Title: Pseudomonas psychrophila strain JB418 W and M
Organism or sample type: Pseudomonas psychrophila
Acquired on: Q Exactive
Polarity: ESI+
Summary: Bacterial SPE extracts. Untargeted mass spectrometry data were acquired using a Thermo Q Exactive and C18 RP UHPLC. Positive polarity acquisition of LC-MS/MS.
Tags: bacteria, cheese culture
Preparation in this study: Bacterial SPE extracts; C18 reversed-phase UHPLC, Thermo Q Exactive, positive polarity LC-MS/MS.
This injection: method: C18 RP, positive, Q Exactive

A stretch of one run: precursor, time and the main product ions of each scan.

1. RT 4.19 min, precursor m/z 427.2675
427.2687: I = 100
123.0421: I = 11
59.0500: I = 5

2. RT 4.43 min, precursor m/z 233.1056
233.1048: I = 100
86.0966: I = 66
87.1002: I = 42
120.0809: I = 9

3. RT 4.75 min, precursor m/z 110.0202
87.0042: I = 100
77.9990: I = 17
96.0094: I = 10
67.0546: I = 7
56.9653: I = 5
81.0700: I = 4
86.0065: I = 4
72.9375: I = 3
79.0547: I = 2
90.9479: I = 2
88.0046: I = 2
105.0032: I = 2
55.0547: I = 1
100.0246: I = 1
68.9431: I = 1

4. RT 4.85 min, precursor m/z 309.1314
309.1310: I = 100
103.0000: I = 6

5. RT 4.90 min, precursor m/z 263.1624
263.1615: I = 100
64.9779: I = 37
261.2086: I = 6
78.9830: I = 6
125.9868: I = 6

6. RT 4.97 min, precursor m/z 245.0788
245.0787: I = 100
120.0807: I = 16
70.0655: I = 13
91.8686: I = 4
93.9923: I = 3

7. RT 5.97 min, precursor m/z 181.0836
116.9719: I = 100
56.9654: I = 92
97.9913: I = 51
123.0415: I = 37
139.9879: I = 27
116.0020: I = 17
140.0684: I = 15
176.9814: I = 13
181.0837: I = 12
123.0798: I = 11
113.9633: I = 10
98.9755: I = 9
134.0129: I = 9
105.0787: I = 7

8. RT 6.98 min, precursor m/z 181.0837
116.9720: I = 100
139.9879: I = 30
56.9653: I = 29
123.0418: I = 17
97.9916: I = 14
181.0836: I = 10
116.0021: I = 8
57.9353: I = 7
140.0686: I = 6
98.9617: I = 5
123.0804: I = 5
148.9617: I = 3
113.9632: I = 3
91.8675: I = 3
138.9794: I = 3
93.0698: I = 3
175.0286: I = 2
